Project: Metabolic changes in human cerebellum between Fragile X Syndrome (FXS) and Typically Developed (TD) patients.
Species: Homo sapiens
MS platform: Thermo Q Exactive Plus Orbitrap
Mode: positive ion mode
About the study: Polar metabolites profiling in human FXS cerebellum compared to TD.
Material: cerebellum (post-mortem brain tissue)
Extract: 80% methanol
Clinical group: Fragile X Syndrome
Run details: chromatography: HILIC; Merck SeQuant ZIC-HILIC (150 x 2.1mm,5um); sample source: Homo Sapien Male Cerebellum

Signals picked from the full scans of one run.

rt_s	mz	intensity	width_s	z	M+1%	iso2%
657	124.087	4.5e4	18	-	-	-
657	277.103	3.1e4	10	-	-	-
657	141.102	3.0e4	130	-	-	-
657	147.065	2.4e4	28	-	-	-
657	228.123	2.4e4	9	-	-	-
657	183.102	2.2e4	48	-	-	-
657	125.082	2.2e4	28	-	-	-
657	226.180	1.9e4	35	-	-	-
658	132.077	7.6e4	15	-	-	-
658	664.605	4.7e4	12	-	-	-
658	758.221	2.9e4	51	-	-	-
658	195.138	2.6e4	31	-	-	-
658	160.116	2.5e4	92	-	-	-
658	251.201	2.5e4	31	-	-	-
658	200.863	2.2e4	18	-	-	-
658	199.185	1.7e4	20	-	-	-
660	830.339	3.9e4	44	-	-	-
660	139.075	3.1e4	40	-	-	-
660	213.123	2.4e4	18	-	-	-
660	185.117	1.9e4	18	-	-	-
660	156.978	1.6e4	18	-	-	-
661	263.087	4.3e4	10	-	-	-
661	81.070	2.0e4	9	-	-	-
661	240.143	1.9e4	13	-	-	-
663	212.165	2.8e4	97	-	-	-
663	182.191	2.1e4	22	-	-	-
664	258.930	6.5e4	13	-	-	-
664	236.948	6.5e4	13	-	-	-
664	180.895	4.3e4	12	-	-	-
664	238.943	3.5e4	10	-	-	-
664	105.045	2.6e4	22	-	-	-
664	216.160	2.6e4	10	-	-	-
664	158.913	2.5e4	9	-	-	-
664	418.380	2.3e4	19	-	-	-
664	257.895	2.3e4	10	-	-	-
664	164.092	2.3e4	40	-	-	-
664	183.965	1.9e4	7	-	-	-
666	142.939	9.9e4	15	-	-	-
666	277.974	7.6e4	15	-	-	-
666	237.945	3.0e4	9	-	-	-
666	192.138	2.9e4	44	-	-	-
666	260.925	2.8e4	10	-	-	-
666	234.929	2.5e4	15	-	-	-
666	155.047	2.1e4	16	-	-	-
666	202.997	1.9e4	9	-	-	-
666	286.213	1.5e4	10	-	-	-
667	212.106	5.5e4	70	-	-	-
667	164.921	5.1e4	16	-	-	-
667	166.015	4.6e4	12	-	-	-
667	200.201	3.2e4	203	-	-	-
667	279.970	3.0e4	15	-	-	-
667	767.083	2.4e4	13	-	-	-
667	189.091	2.3e4	7	-	-	-
669	116.976	2.5e4	10	-	-	-
669	114.105	2.4e4	31	-	-	-
669	180.138	2.4e4	22	-	-	-
669	219.175	2.0e4	6	-	-	-
670	285.200	3.3e4	118	-	-	-
670	154.123	1.9e4	16	-	-	-
670	278.248	1.7e4	15	-	-	-
671	712.222	4.8e4	20	-	-	-
671	124.087	4.4e4	6	-	-	-
671	138.091	2.4e4	41	-	-	-
671	258.170	2.4e4	6	-	-	-
673	830.673	6.6e4	7	-	-	-
673	124.076	2.8e4	57	-	-	-
673	229.236	2.1e4	13	-	-	-
673	149.096	2.1e4	23	-	-	-
673	199.133	2.0e4	23	-	-	-
674	124.041	5.0e4	88	-	-	-
674	97.040	3.2e4	98	-	-	-
676	680.479	2.6e4	44	-	-	-
676	235.080	2.5e4	25	-	-	-
676	122.097	1.7e4	13	-	-	-
677	134.081	4.5e4	53	-	-	-
677	830.423	4.4e4	19	-	-	-
677	798.805	1.9e4	15	-	-	-
679	189.160	9.5e4	16	-	-	-
679	830.589	4.3e4	29	-	-	-
679	156.158	2.5e4	99	-	-	-
679	173.165	2.4e4	32	-	-	-
679	98.985	2.3e4	41	-	-	-
679	256.176	1.7e4	13	-	-	-
679	258.206	1.7e4	28	-	-	-
680	664.741	3.8e4	13	-	-	-
680	188.107	2.7e4	16	-	-	-
680	258.279	2.7e4	66	-	-	-
680	143.118	2.2e4	47	-	-	-
680	169.086	1.8e4	10	-	-	-
682	137.071	2.6e4	16	-	-	-
682	209.154	2.3e4	45	-	-	-
682	94.066	2.2e4	57	-	-	-
682	226.180	1.8e4	16	-	-	-
683	117.066	3.1e4	140	-	-	-
683	124.112	2.8e4	34	-	-	-
683	120.066	2.6e4	25	-	-	-
683	239.106	2.5e4	16	-	-	-
683	195.088	2.2e4	15	-	-	-
683	290.269	2.1e4	13	-	-	-
683	84.045	2.1e4	26	-	-	-
683	536.165	2.0e4	10	-	-	-
683	174.007	1.8e4	18	-	-	-
685	181.122	2.8e4	13	-	-	-
685	171.100	2.3e4	23	-	-	-
685	219.027	2.2e4	20	-	-	-
685	164.092	2.0e4	12	-	-	-
685	144.066	1.7e4	23	-	-	-
685	232.906	1.6e4	15	-	-	-
686	74.100	5.3e4	10	-	-	-
686	278.898	4.2e4	151	-	-	-
686	766.929	3.2e4	19	-	-	-
686	168.123	2.9e4	82	-	-	-
686	230.175	2.7e4	50	-	-	-
686	119.090	2.1e4	22	-	-	-
686	139.942	2.0e4	13	-	-	-
686	183.149	2.0e4	10	-	-	-
686	271.227	2.0e4	13	-	-	-
686	124.044	2.0e4	13	-	-	-
686	155.957	1.9e4	13	-	-	-
688	154.913	3.0e4	29	-	-	-
688	180.902	2.4e4	15	-	-	-
688	213.149	2.2e4	15	-	-	-
688	300.217	1.8e4	28	-	-	-
689	133.097	6.4e4	20	-	-	-
689	212.165	3.1e4	13	-	-	-
689	258.911	2.6e4	41	-	-	-
689	365.105	2.4e4	32	-	-	-
689	210.197	2.3e4	20	-	-	-
689	105.045	1.8e4	15	-	-	-
690	856.006	5.3e4	17	-	-	-
690	155.107	3.3e4	155	-	-	-
690	143.082	2.9e4	19	-	-	-
690	610.184	2.4e4	22	-	-	-
690	124.059	2.3e4	28	-	-	-
690	136.112	2.2e4	28	-	-	-
690	224.882	1.8e4	9	-	-	-
692	139.075	2.2e4	19	-	-	-
692	174.113	2.1e4	9	-	-	-
692	81.070	2.0e4	26	-	-	-
693	116.071	8.5e4	29	-	-	-
693	472.251	7.1e4	20	2	58	-
693	856.221	3.2e4	17	-	-	-
693	158.922	2.9e4	48	-	-	-
693	235.080	2.4e4	15	-	-	-
693	488.358	2.2e4	17	-	-	-
695	300.906	3.4e4	176	-	-	-
695	684.203	3.1e4	31	-	-	-
695	256.263	2.5e4	111	-	-	-
695	294.227	2.3e4	7	-	-	-
695	160.116	2.3e4	25	-	-	-
696	712.148	4.7e4	9	-	-	-
696	238.936	2.4e4	15	-	-	-
696	156.918	2.4e4	39	-	-	-
696	185.129	2.4e4	7	-	-	-
696	988.938	2.2e4	16	-	-	-
696	149.096	2.2e4	7	-	-	-
696	198.185	2.0e4	10	-	-	-
696	342.139	2.0e4	6	-	-	-
698	137.025	2.7e4	51	-	-	-
698	141.051	2.3e4	28	-	-	-
698	120.066	2.2e4	7	-	-	-
698	190.050	2.2e4	10	-	-	-
698	201.123	2.0e4	9	-	-	-
698	132.089	2.0e4	9	-	-	-
699	256.916	5.8e4	282	-	-	-
699	189.135	5.1e4	19	-	-	-
699	258.170	3.1e4	38	-	-	-
699	182.009	2.9e4	73	-	-	-
699	536.165	2.5e4	13	-	-	-
699	156.955	2.4e4	35	-	-	-
701	144.102	1.0e5	19	-	-	-
701	855.934	6.6e4	15	-	-	-
701	124.087	5.4e4	70	-	-	-
701	708.513	2.6e4	22	-	-	-
701	199.170	1.8e4	10	-	-	-
701	126.066	1.8e4	10	-	-	-
702	798.873	5.2e4	13	-	-	-
702	236.868	2.3e4	48	-	-	-
702	203.971	1.8e4	13	-	-	-
702	156.984	1.7e4	15	-	-	-
704	88.079	4.1e4	19	-	-	-
704	758.220	2.7e4	47	-	-	-
704	182.190	2.4e4	16	-	-	-
704	105.045	2.4e4	23	-	-	-
704	437.345	2.1e4	17	-	-	-
704	182.118	1.8e4	19	-	-	-
705	214.981	3.2e4	302	-	-	-
705	285.181	3.1e4	22	-	-	-
705	224.881	2.3e4	38	-	-	-
705	120.102	2.2e4	6	-	-	-
705	211.169	2.2e4	20	-	-	-
706	754.869	7.3e4	9	-	-	-
706	154.123	2.5e4	16	-	-	-
706	141.102	2.5e4	12	-	-	-
706	142.098	2.0e4	25	-	-	-
706	796.541	1.9e4	12	-	-	-
708	753.518	2.5e4	71	-	-	-
708	198.962	2.1e4	17	-	-	-
708	185.117	2.1e4	16	-	-	-
708	120.973	2.0e4	17	-	-	-
